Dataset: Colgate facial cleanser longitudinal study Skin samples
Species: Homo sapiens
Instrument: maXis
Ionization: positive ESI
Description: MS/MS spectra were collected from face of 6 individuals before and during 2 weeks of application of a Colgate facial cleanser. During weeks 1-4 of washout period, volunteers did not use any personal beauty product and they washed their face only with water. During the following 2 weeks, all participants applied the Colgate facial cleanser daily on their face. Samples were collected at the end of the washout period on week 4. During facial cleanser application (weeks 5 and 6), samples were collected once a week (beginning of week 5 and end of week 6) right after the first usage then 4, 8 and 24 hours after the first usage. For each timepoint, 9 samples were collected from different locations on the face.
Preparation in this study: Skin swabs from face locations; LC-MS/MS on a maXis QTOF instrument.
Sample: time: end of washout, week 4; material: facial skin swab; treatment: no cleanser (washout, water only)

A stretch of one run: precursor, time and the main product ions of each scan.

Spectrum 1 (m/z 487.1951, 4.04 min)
{"mz_values": [107.046, 177.053, 200.082, 227.126, 239.144, 249.159, 261.109, 271.103, 302.189, 325.142, 326.152, 340.140, 430.296, 487.197], "intensity_values": [62, 125, 79, 63, 69, 64, 233, 82, 70, 1000, 264, 108, 68, 82]}

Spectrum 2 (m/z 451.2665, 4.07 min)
{"mz_values": [138.065, 157.079, 225.104, 245.139, 249.114, 249.146, 251.159, 275.137, 309.167, 335.182, 431.253, 433.261, 449.254, 451.269], "intensity_values": [78, 82, 102, 75, 76, 75, 81, 77, 94, 400, 82, 109, 365, 1000]}

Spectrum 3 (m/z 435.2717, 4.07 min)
{"mz_values": [139.045, 174.119, 191.107, 209.082, 224.139, 248.132, 252.122, 279.130, 307.171, 384.203, 415.230, 419.279, 433.256, 435.271], "intensity_values": [54, 49, 54, 162, 53, 51, 48, 61, 60, 64, 55, 58, 80, 1000]}

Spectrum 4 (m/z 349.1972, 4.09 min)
{"mz_values": [125.090, 167.084, 181.048, 181.073, 187.101, 228.115, 230.106, 238.100, 293.195, 307.194, 333.199, 347.176, 349.194], "intensity_values": [19, 36, 43, 47, 41, 80, 71, 66, 45, 69, 45, 41, 1000]}

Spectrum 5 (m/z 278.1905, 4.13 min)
{"mz_values": [91.053, 105.068, 117.068, 178.075, 179.082, 191.082, 192.090, 193.096, 203.083, 204.089, 205.098, 218.104, 233.129, 234.131], "intensity_values": [186, 120, 180, 58, 137, 247, 73, 70, 82, 97, 128, 128, 1000, 178]}

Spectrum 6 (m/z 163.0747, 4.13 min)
{"mz_values": [105.017, 105.037, 119.087, 131.027, 163.077], "intensity_values": [110, 287, 25, 49, 1000]}

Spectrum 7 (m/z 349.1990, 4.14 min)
{"mz_values": [109.063, 137.086, 190.085, 196.139, 203.107, 213.162, 255.094, 277.213, 291.165, 295.209, 296.231, 329.131, 347.210, 349.203], "intensity_values": [165, 147, 145, 132, 128, 124, 122, 248, 132, 175, 207, 122, 190, 1000]}

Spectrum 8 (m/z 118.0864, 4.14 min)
{"mz_values": [118.065, 118.084], "intensity_values": [171, 1000]}

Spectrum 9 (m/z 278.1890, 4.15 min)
{"mz_values": [91.052, 117.072, 149.136, 151.118, 163.109, 178.084, 179.085, 191.088, 192.093, 205.103, 218.115, 233.137, 234.145, 278.192], "intensity_values": [18, 30, 13, 20, 14, 32, 13, 38, 21, 23, 47, 159, 12, 1000]}

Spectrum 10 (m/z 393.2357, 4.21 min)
{"mz_values": [99.046, 109.101, 165.089, 175.144, 239.166, 245.165, 275.131, 279.153, 321.247, 353.130, 375.154, 391.137, 391.207, 393.237], "intensity_values": [78, 98, 122, 76, 210, 92, 76, 81, 88, 110, 86, 121, 198, 1000]}

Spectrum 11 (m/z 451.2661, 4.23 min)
{"mz_values": [117.059, 139.046, 156.076, 200.017, 203.068, 305.162, 307.150, 312.237, 335.184, 406.306, 413.143, 432.252, 449.270, 451.268], "intensity_values": [99, 101, 161, 99, 95, 121, 138, 89, 129, 79, 87, 127, 358, 1000]}

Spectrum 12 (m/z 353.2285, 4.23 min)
{"mz_values": [140.142, 167.104, 217.074, 217.167, 227.173, 269.172, 289.147, 289.205, 291.158, 311.036, 334.088, 335.186, 351.213, 353.224], "intensity_values": [174, 206, 179, 159, 200, 162, 179, 165, 182, 229, 159, 165, 821, 1000]}

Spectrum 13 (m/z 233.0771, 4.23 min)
{"mz_values": [133.106, 227.958], "intensity_values": [1000, 417]}

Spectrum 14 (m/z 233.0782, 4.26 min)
{"mz_values": [134.101, 173.126, 175.105, 215.144, 233.081], "intensity_values": [146, 167, 201, 261, 1000]}

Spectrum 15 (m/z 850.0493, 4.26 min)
{"mz_values": [97.064, 133.102, 167.066, 177.094, 189.133, 207.068, 217.042, 319.936, 419.204, 490.172, 675.982, 808.010, 809.000, 850.039], "intensity_values": [111, 109, 155, 107, 109, 111, 102, 125, 101, 119, 151, 1000, 238, 303]}

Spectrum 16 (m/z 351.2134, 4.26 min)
{"mz_values": [91.053, 99.039, 113.058, 138.099, 139.076, 163.038, 183.055, 195.103, 245.056, 269.103, 327.168, 349.160, 349.202, 351.209], "intensity_values": [200, 157, 157, 147, 203, 173, 144, 184, 157, 173, 176, 171, 397, 1000]}

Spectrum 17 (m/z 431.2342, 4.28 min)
{"mz_values": [97.101, 171.100, 181.050, 189.109, 227.128, 245.139, 246.139, 293.212, 295.164, 397.221, 398.232, 415.230, 416.233, 431.239], "intensity_values": [90, 100, 64, 182, 593, 1000, 63, 58, 58, 198, 72, 323, 101, 87]}

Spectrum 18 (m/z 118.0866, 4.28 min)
{"mz_values": [117.054, 118.086], "intensity_values": [112, 1000]}

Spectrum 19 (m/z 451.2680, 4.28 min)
{"mz_values": [167.103, 171.106, 189.108, 227.127, 245.135, 246.150, 249.145, 333.161, 334.167, 415.239, 433.272, 449.242, 449.296, 451.267], "intensity_values": [179, 141, 242, 555, 712, 133, 136, 138, 138, 281, 151, 506, 124, 1000]}

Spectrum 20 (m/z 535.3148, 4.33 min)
{"mz_values": [177.112, 247.164, 279.157, 309.168, 319.149, 329.132, 337.113, 374.366, 477.288, 517.305, 532.336, 533.233, 533.306, 535.312], "intensity_values": [142, 99, 108, 101, 96, 128, 136, 177, 128, 147, 129, 106, 357, 1000]}

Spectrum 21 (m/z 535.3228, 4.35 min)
{"mz_values": [138.062, 177.110, 262.155, 309.166, 349.208, 377.186, 379.210, 400.258, 419.235, 515.301, 516.295, 533.237, 533.311, 535.331], "intensity_values": [152, 216, 119, 150, 128, 122, 179, 155, 174, 266, 166, 140, 626, 1000]}

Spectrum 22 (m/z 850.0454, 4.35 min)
{"mz_values": [133.086, 167.073, 218.056, 319.901, 319.933, 359.944, 405.263, 417.114, 454.964, 460.987, 649.225, 675.983, 808.012, 808.998], "intensity_values": [80, 85, 105, 92, 97, 100, 87, 91, 80, 80, 89, 169, 1000, 156]}

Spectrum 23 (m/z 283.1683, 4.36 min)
{"mz_values": [85.068, 107.051, 147.088, 163.108, 183.024, 189.117, 189.141, 191.180, 193.055, 237.216, 246.077, 265.178, 281.191, 283.172], "intensity_values": [68, 571, 83, 74, 108, 88, 82, 68, 96, 138, 67, 84, 79, 1000]}

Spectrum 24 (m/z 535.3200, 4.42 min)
{"mz_values": [87.049, 99.046, 177.056, 177.111, 207.069, 223.076, 259.149, 283.194, 325.133, 326.114, 375.226, 500.325, 519.259, 533.302], "intensity_values": [330, 267, 403, 1000, 407, 281, 317, 267, 285, 281, 267, 380, 276, 878]}

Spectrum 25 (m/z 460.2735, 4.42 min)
{"mz_values": [91.055, 94.075, 133.089, 171.121, 205.066, 211.135, 244.099, 260.164, 321.245, 338.315, 390.251, 442.273, 458.340, 460.271], "intensity_values": [399, 367, 353, 303, 284, 431, 376, 486, 358, 303, 293, 372, 449, 1000]}

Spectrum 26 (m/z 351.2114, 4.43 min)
{"mz_values": [99.049, 145.095, 165.133, 167.074, 195.096, 233.150, 252.102, 253.146, 317.211, 329.327, 333.196, 333.228, 349.197, 349.233], "intensity_values": [146, 146, 335, 192, 130, 141, 130, 146, 157, 108, 265, 111, 1000, 205]}

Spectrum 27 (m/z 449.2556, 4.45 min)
{"mz_values": [95.083, 110.074, 139.052, 147.119, 156.073, 210.123, 245.138, 250.151, 258.134, 278.154, 311.187, 351.210, 447.231, 449.261], "intensity_values": [52, 58, 55, 50, 76, 51, 60, 53, 69, 59, 68, 55, 180, 1000]}

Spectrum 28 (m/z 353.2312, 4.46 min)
{"mz_values": [99.079, 156.103, 197.070, 207.144, 234.170, 239.153, 260.199, 316.185, 331.071, 335.223, 337.290, 351.176, 351.210, 353.230], "intensity_values": [169, 193, 186, 203, 143, 165, 141, 157, 162, 208, 193, 150, 893, 1000]}

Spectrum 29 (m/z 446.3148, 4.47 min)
{"mz_values": [110.068, 132.106, 156.078, 157.077, 159.115, 168.093, 205.987, 261.196, 282.144, 293.145, 319.189, 347.185, 375.268, 400.086], "intensity_values": [276, 312, 1000, 298, 346, 307, 294, 290, 307, 312, 307, 268, 290, 329]}

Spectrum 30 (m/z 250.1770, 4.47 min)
{"mz_values": [111.038, 133.968, 159.068, 180.022, 192.783, 193.243, 193.822, 198.051, 225.109, 250.180], "intensity_values": [421, 105, 263, 386, 562, 219, 158, 438, 281, 1000]}

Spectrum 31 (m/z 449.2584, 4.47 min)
{"mz_values": [100.045, 128.047, 137.062, 139.048, 151.071, 179.108, 233.075, 251.134, 271.152, 362.197, 374.233, 433.265, 447.226, 449.260], "intensity_values": [115, 75, 80, 82, 79, 84, 100, 87, 84, 76, 76, 96, 89, 1000]}

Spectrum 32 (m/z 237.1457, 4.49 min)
{"mz_values": [163.067, 178.135, 237.146], "intensity_values": [121, 240, 1000]}

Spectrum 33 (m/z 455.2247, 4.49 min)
{"mz_values": [99.042, 128.114, 167.143, 186.145, 241.113, 252.040, 311.148, 323.181, 379.232, 390.234, 398.373, 435.261, 453.198, 455.226], "intensity_values": [51, 63, 69, 63, 49, 50, 52, 55, 67, 57, 55, 72, 93, 1000]}

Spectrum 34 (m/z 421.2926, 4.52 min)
{"mz_values": [143.078, 235.091, 266.129, 268.166, 302.171, 309.220, 350.203, 367.249, 399.139, 401.136, 403.278, 405.275, 419.272, 421.293], "intensity_values": [68, 102, 74, 61, 60, 64, 66, 84, 63, 63, 72, 112, 365, 1000]}

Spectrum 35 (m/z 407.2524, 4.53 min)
{"mz_values": [123.115, 139.049, 163.114, 167.107, 207.091, 235.135, 251.119, 291.192, 333.202, 346.203, 371.257, 389.267, 405.226, 407.253], "intensity_values": [17, 109, 12, 12, 11, 11, 12, 13, 13, 12, 11, 11, 31, 1000]}

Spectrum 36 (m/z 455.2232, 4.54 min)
{"mz_values": [95.083, 123.082, 163.112, 211.128, 223.137, 247.176, 270.117, 275.173, 379.049, 390.222, 407.310, 453.261, 453.342, 455.226], "intensity_values": [112, 122, 114, 129, 116, 122, 141, 116, 112, 122, 143, 216, 116, 1000]}

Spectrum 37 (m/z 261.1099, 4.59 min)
{"mz_values": [97.103, 125.086, 181.147, 187.115, 202.159, 229.091, 242.202, 244.147, 245.170, 259.133], "intensity_values": [1000, 500, 444, 622, 766, 645, 444, 355, 667, 833]}

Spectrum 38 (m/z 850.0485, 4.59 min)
{"mz_values": [141.090, 147.116, 185.093, 339.939, 425.225, 449.239, 481.235, 499.302, 543.954, 675.992, 808.008, 809.020, 848.414, 850.049], "intensity_values": [71, 74, 66, 95, 74, 74, 71, 72, 178, 193, 1000, 210, 89, 316]}

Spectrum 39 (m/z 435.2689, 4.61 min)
{"mz_values": [227.117, 264.161, 300.194, 319.189, 335.183, 343.176, 348.687, 399.235, 399.267, 417.273, 418.265, 433.262, 433.312, 435.270], "intensity_values": [67, 65, 80, 108, 59, 62, 74, 58, 58, 208, 60, 348, 56, 1000]}

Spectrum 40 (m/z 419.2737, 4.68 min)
{"mz_values": [125.095, 167.067, 182.056, 205.095, 218.124, 219.070, 299.132, 302.230, 305.679, 346.197, 401.219, 417.144, 417.259, 419.273], "intensity_values": [162, 303, 159, 202, 171, 159, 234, 159, 269, 168, 194, 171, 451, 1000]}

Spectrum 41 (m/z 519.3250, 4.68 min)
{"mz_values": [122.033, 136.095, 219.163, 247.163, 251.123, 293.202, 333.207, 373.151, 377.229, 403.234, 448.230, 517.270, 517.301, 519.325], "intensity_values": [161, 198, 150, 161, 150, 190, 159, 193, 184, 193, 159, 297, 346, 1000]}

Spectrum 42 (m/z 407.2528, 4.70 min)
{"mz_values": [85.067, 137.063, 139.050, 177.061, 191.178, 299.143, 301.179, 303.162, 345.232, 377.227, 389.232, 405.178, 405.256, 407.255], "intensity_values": [31, 28, 103, 33, 28, 29, 25, 26, 25, 29, 29, 26, 65, 1000]}

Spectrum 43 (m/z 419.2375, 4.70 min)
{"mz_values": [97.103, 104.073, 139.055, 161.101, 191.070, 218.098, 222.087, 233.078, 233.140, 246.152, 281.112, 399.256, 417.254, 419.240], "intensity_values": [208, 170, 157, 170, 261, 147, 142, 203, 167, 165, 152, 269, 241, 1000]}

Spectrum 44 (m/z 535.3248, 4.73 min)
{"mz_values": [181.090, 191.103, 231.027, 249.150, 257.116, 259.061, 265.146, 304.970, 377.197, 386.216, 419.255, 533.325, 533.380, 535.321], "intensity_values": [146, 217, 108, 111, 128, 126, 134, 105, 110, 105, 177, 245, 122, 1000]}

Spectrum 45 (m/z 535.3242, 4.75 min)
{"mz_values": [133.091, 184.072, 210.151, 237.084, 267.169, 296.116, 309.169, 337.102, 361.211, 483.310, 516.323, 518.335, 533.277, 533.312], "intensity_values": [331, 290, 244, 304, 301, 252, 320, 323, 312, 320, 304, 323, 707, 1000]}

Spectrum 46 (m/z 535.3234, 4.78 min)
{"mz_values": [104.103, 177.136, 184.071, 204.175, 233.052, 248.130, 279.077, 281.115, 284.202, 365.129, 381.246, 518.342, 533.314, 535.319], "intensity_values": [104, 128, 177, 105, 101, 99, 109, 113, 105, 94, 131, 123, 462, 1000]}

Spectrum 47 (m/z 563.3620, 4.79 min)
{"mz_values": [97.104, 163.112, 217.041, 221.073, 266.170, 269.135, 333.175, 347.217, 393.207, 419.269, 521.309, 551.409, 561.336, 563.359], "intensity_values": [155, 273, 131, 163, 145, 171, 163, 147, 135, 125, 196, 157, 910, 1000]}

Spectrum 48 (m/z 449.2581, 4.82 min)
{"mz_values": [101.059, 119.048, 139.050, 153.072, 223.096, 250.121, 258.934, 317.186, 331.213, 335.184, 392.146, 431.246, 432.251, 449.261], "intensity_values": [209, 222, 215, 235, 318, 219, 203, 354, 206, 215, 238, 228, 260, 1000]}

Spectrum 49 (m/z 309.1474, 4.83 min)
{"mz_values": [139.109, 147.114, 162.060, 175.078, 185.099, 201.092, 203.125, 235.078, 277.119, 277.213, 290.189, 291.201, 307.190, 309.151], "intensity_values": [55, 55, 56, 71, 69, 55, 58, 64, 56, 55, 57, 72, 111, 1000]}

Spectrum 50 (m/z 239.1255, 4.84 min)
{"mz_values": [95.083, 101.073, 117.075, 138.134, 163.073, 197.048, 223.126, 223.209, 236.022, 239.128], "intensity_values": [101, 144, 135, 75, 99, 110, 88, 198, 86, 1000]}

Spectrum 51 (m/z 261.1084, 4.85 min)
{"mz_values": [121.099, 123.082, 200.189, 219.094, 221.031, 225.084, 237.024, 241.195, 241.266, 244.232, 261.107], "intensity_values": [194, 224, 98, 194, 139, 73, 98, 83, 76, 123, 1000]}

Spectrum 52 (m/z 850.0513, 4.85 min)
{"mz_values": [279.101, 287.102, 297.120, 297.940, 306.024, 339.950, 375.113, 440.995, 451.959, 471.956, 675.984, 807.999, 809.005, 850.044], "intensity_values": [74, 99, 86, 78, 87, 92, 74, 74, 140, 93, 211, 1000, 228, 435]}

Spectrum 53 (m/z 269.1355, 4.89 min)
{"mz_values": [102.098, 111.082, 157.001, 163.155, 167.081, 173.117, 205.202, 225.121, 229.212, 235.217, 250.188, 251.165, 267.142, 267.204], "intensity_values": [528, 1000, 307, 315, 496, 433, 315, 331, 402, 315, 473, 433, 740, 291]}

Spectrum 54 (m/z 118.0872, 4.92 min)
{"mz_values": [76.025, 107.501, 118.087], "intensity_values": [128, 47, 1000]}

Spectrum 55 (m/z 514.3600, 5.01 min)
{"mz_values": [93.072, 99.077, 101.098, 107.087, 166.085, 171.139, 200.158, 219.207, 275.200, 283.175, 495.292, 509.255, 512.274, 514.367], "intensity_values": [199, 225, 177, 203, 199, 1000, 212, 232, 251, 199, 180, 209, 206, 965]}

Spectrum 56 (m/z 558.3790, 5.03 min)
{"mz_values": [81.071, 134.106, 171.136, 172.141, 202.168, 227.108, 265.142, 316.308, 343.115, 493.298, 500.243, 541.369, 556.310, 556.369], "intensity_values": [413, 490, 1000, 522, 419, 536, 639, 432, 465, 432, 458, 594, 406, 465]}

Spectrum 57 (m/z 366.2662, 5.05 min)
{"mz_values": [95.087, 110.070, 133.097, 156.079, 169.030, 171.143, 222.163, 282.163, 283.251, 284.085, 305.247, 325.195, 342.175, 348.247], "intensity_values": [92, 612, 92, 477, 99, 139, 111, 108, 103, 115, 120, 94, 105, 1000]}

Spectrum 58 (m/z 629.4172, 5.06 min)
{"mz_values": [127.078, 163.048, 171.138, 172.137, 175.097, 177.120, 231.253, 303.159, 303.201, 333.015, 369.230, 439.153, 514.216, 627.263], "intensity_values": [92, 77, 1000, 154, 112, 116, 93, 77, 93, 88, 93, 100, 86, 85]}

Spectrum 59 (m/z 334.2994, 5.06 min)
{"mz_values": [149.053, 167.075, 188.072, 191.069, 196.085, 217.161, 231.122, 238.250, 243.173, 255.105, 261.191, 262.244, 316.278, 334.295], "intensity_values": [141, 111, 80, 77, 112, 88, 78, 80, 104, 118, 85, 75, 215, 1000]}

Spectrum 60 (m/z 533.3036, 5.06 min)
{"mz_values": [163.108, 230.247, 231.044, 233.114, 251.117, 267.155, 317.171, 333.201, 419.195, 453.956, 475.285, 531.249, 531.290, 531.366], "intensity_values": [366, 1000, 443, 404, 372, 393, 492, 366, 361, 410, 361, 404, 443, 672]}

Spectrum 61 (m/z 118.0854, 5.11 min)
{"mz_values": [100.373, 118.087], "intensity_values": [38, 1000]}

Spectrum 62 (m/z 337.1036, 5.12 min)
{"mz_values": [110.064, 165.086, 167.067, 175.111, 181.123, 201.169, 212.094, 242.028, 317.202, 319.272, 333.211, 335.218, 335.267, 337.109], "intensity_values": [47, 53, 119, 74, 49, 56, 47, 47, 63, 89, 91, 633, 81, 1000]}

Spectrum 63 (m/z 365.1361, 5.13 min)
{"mz_values": [153.089, 179.105, 188.147, 255.120, 260.196, 263.222, 299.223, 317.205, 345.205, 346.260, 348.247, 363.206, 363.257, 365.139], "intensity_values": [174, 226, 128, 151, 145, 145, 139, 126, 128, 143, 244, 170, 304, 1000]}

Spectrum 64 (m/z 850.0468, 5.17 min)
{"mz_values": [183.104, 191.106, 236.961, 237.958, 245.934, 379.148, 406.237, 502.223, 543.959, 594.696, 675.982, 808.004, 808.998, 850.047], "intensity_values": [67, 71, 84, 74, 114, 78, 68, 69, 106, 70, 278, 1000, 138, 408]}

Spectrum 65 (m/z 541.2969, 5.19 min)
{"mz_values": [107.078, 133.096, 139.111, 213.111, 235.065, 239.199, 287.171, 295.192, 301.191, 504.339, 522.320, 523.358, 524.350, 541.289], "intensity_values": [129, 142, 131, 154, 139, 133, 131, 125, 139, 152, 125, 127, 125, 1000]}

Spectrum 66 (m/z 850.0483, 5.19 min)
{"mz_values": [177.112, 227.929, 236.960, 248.918, 281.133, 359.952, 431.954, 543.960, 563.972, 583.960, 675.974, 808.001, 809.006, 850.047], "intensity_values": [29, 31, 43, 32, 30, 35, 42, 55, 29, 36, 131, 1000, 155, 265]}

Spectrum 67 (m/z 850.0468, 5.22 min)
{"mz_values": [119.084, 135.077, 268.264, 371.326, 415.209, 416.217, 432.235, 433.241, 437.193, 438.198, 675.987, 807.998, 809.004, 850.049], "intensity_values": [85, 64, 161, 219, 256, 118, 79, 103, 1000, 285, 63, 372, 77, 174]}

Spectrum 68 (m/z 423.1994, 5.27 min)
{"mz_values": [97.101, 115.093, 157.127, 177.151, 184.114, 295.246, 301.216, 347.250, 349.234, 363.209, 363.268, 365.204, 421.224, 421.257], "intensity_values": [925, 1000, 812, 588, 775, 625, 850, 787, 612, 562, 775, 912, 612, 688]}

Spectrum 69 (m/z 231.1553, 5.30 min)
{"mz_values": [91.055, 97.101, 121.096, 125.096, 126.097, 135.078, 185.118, 199.134, 203.129, 205.131, 217.143, 218.153, 220.147, 231.157], "intensity_values": [42, 100, 42, 105, 44, 61, 117, 73, 1000, 56, 785, 161, 42, 195]}

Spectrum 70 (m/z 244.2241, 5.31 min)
{"mz_values": [81.072, 135.121, 149.071, 183.123, 183.162, 187.086, 197.117, 203.220, 224.073, 225.173, 226.157, 226.196, 227.194, 244.221], "intensity_values": [33, 28, 26, 39, 30, 24, 24, 31, 34, 26, 30, 28, 113, 1000]}

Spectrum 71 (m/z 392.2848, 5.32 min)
{"mz_values": [93.060, 109.101, 110.065, 153.056, 167.039, 195.058, 213.128, 254.090, 269.127, 271.124, 271.144, 289.148, 356.242, 392.289], "intensity_values": [209, 212, 198, 195, 218, 186, 268, 192, 260, 192, 181, 220, 220, 1000]}

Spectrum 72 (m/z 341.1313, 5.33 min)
{"mz_values": [108.069, 135.087, 163.073, 204.159, 215.134, 240.221, 240.264, 241.030, 280.261, 303.231, 305.251, 320.059, 322.262, 339.196], "intensity_values": [860, 872, 849, 860, 605, 640, 640, 593, 628, 756, 1000, 663, 640, 721]}

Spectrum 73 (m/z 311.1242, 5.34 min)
{"mz_values": [85.080, 109.104, 161.109, 163.107, 175.094, 181.110, 185.155, 223.060, 229.164, 247.193, 251.169, 291.153, 292.211, 295.280], "intensity_values": [936, 606, 638, 638, 638, 840, 585, 840, 617, 628, 628, 1000, 574, 681]}

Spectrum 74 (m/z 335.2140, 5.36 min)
{"mz_values": [150.051, 173.133, 221.161, 225.169, 230.118, 239.182, 244.080, 266.136, 273.262, 301.019, 331.244, 333.214, 333.263, 333.295], "intensity_values": [533, 706, 773, 746, 693, 773, 853, 666, 1000, 560, 893, 493, 587, 746]}

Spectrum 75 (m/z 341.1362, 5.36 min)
{"mz_values": [107.069, 109.102, 159.015, 163.075, 181.076, 188.026, 225.118, 240.218, 243.215, 249.124, 291.196, 300.176, 317.181, 341.141], "intensity_values": [366, 141, 196, 418, 163, 144, 157, 193, 147, 163, 216, 212, 333, 1000]}

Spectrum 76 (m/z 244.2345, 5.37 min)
{"mz_values": [97.065, 123.116, 165.120, 183.193, 192.188, 202.117, 203.126, 208.827, 226.225, 226.243, 227.198, 227.229, 228.157, 242.280], "intensity_values": [1000, 827, 891, 518, 527, 164, 291, 418, 491, 509, 455, 909, 564, 527]}

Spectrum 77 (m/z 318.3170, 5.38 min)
{"mz_values": [96.084, 97.108, 98.076, 99.081, 121.095, 239.198, 239.213, 240.228, 264.279, 270.293, 282.276, 300.288, 300.343, 301.222], "intensity_values": [222, 248, 228, 245, 252, 672, 696, 275, 560, 268, 1000, 666, 219, 778]}

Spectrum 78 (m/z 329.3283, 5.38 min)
{"mz_values": [107.069, 109.083, 127.111, 173.131, 181.111, 215.165, 250.183, 268.265, 268.320, 269.229, 269.272, 270.251, 286.188, 327.243], "intensity_values": [19, 26, 27, 21, 21, 25, 22, 1000, 69, 17, 114, 20, 18, 55]}

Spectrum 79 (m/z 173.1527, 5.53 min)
{"mz_values": [121.084, 137.099, 158.106, 173.156], "intensity_values": [108, 184, 122, 1000]}

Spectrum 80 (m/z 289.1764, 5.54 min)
{"mz_values": [102.050, 139.077, 148.108, 149.062, 175.152, 205.126, 230.179, 235.214, 271.221, 272.121, 287.215, 289.180], "intensity_values": [51, 80, 80, 108, 50, 100, 28, 105, 48, 98, 75, 1000]}

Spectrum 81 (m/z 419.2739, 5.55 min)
{"mz_values": [149.097, 202.126, 233.073, 239.146, 299.191, 317.201, 325.183, 327.169, 379.146, 397.161, 399.153, 415.179, 417.259, 419.276], "intensity_values": [172, 170, 156, 163, 167, 229, 175, 160, 469, 571, 163, 210, 215, 1000]}

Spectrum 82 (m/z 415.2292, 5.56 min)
{"mz_values": [100.109, 111.055, 129.057, 133.066, 141.096, 165.093, 201.113, 263.140, 269.181, 283.182, 287.186, 357.220, 413.269, 415.234], "intensity_values": [59, 72, 85, 220, 72, 133, 302, 63, 72, 74, 137, 68, 97, 1000]}

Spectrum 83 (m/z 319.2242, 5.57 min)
{"mz_values": [109.104, 123.120, 133.097, 181.113, 185.114, 215.194, 233.190, 259.148, 263.243, 278.007, 299.243, 301.189, 317.210, 319.220], "intensity_values": [134, 161, 127, 171, 156, 117, 115, 173, 132, 105, 117, 137, 107, 1000]}

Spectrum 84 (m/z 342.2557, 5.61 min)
{"mz_values": [88.037, 106.046, 107.066, 108.073, 111.073, 131.057, 147.080, 163.073, 240.225, 323.238, 325.109, 340.246, 340.341, 342.256], "intensity_values": [217, 642, 214, 196, 202, 190, 196, 668, 1000, 250, 220, 431, 259, 789]}

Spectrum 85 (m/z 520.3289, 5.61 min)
{"mz_values": [109.062, 159.115, 175.167, 181.105, 184.068, 225.137, 293.093, 293.173, 295.217, 309.084, 507.509, 517.340, 518.315, 520.328], "intensity_values": [230, 389, 189, 187, 1000, 194, 283, 273, 174, 210, 184, 187, 341, 813]}

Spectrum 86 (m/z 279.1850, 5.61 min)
{"mz_values": [143.053, 150.079, 174.097, 181.948, 218.098, 220.211, 233.136, 237.140, 263.189], "intensity_values": [789, 1000, 803, 592, 763, 553, 895, 776, 671]}

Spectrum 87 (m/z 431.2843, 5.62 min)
{"mz_values": [125.054, 142.939, 153.084, 171.097, 195.102, 203.166, 217.114, 281.143, 299.312, 311.224, 350.310, 373.197, 429.182, 429.263], "intensity_values": [206, 157, 155, 133, 129, 162, 151, 117, 155, 153, 197, 120, 1000, 133]}

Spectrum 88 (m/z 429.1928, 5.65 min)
{"mz_values": [139.078, 177.106, 187.143, 195.060, 195.122, 199.160, 235.037, 237.174, 267.154, 309.233, 333.190, 349.229, 349.295, 411.266], "intensity_values": [371, 376, 500, 317, 1000, 344, 344, 398, 317, 349, 511, 565, 742, 344]}

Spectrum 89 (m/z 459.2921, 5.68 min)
{"mz_values": [97.066, 140.037, 153.089, 193.156, 207.143, 228.046, 229.941, 235.137, 253.152, 255.138, 299.258, 365.247, 457.391, 459.290], "intensity_values": [96, 84, 97, 136, 105, 107, 105, 83, 100, 98, 86, 115, 84, 1000]}

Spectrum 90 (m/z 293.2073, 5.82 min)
{"mz_values": [99.082, 126.099, 164.027, 165.090, 177.123, 197.139, 205.156, 222.039, 248.052, 253.114, 271.100, 275.196, 291.196, 293.210], "intensity_values": [76, 71, 86, 85, 175, 90, 64, 96, 64, 68, 79, 181, 189, 1000]}

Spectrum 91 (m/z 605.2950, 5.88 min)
{"mz_values": [177.110, 184.074, 221.140, 243.227, 338.963, 347.199, 371.226, 485.335, 486.341, 525.395, 526.413, 527.391, 603.381, 605.290], "intensity_values": [63, 43, 82, 62, 43, 44, 54, 67, 58, 234, 97, 72, 84, 1000]}
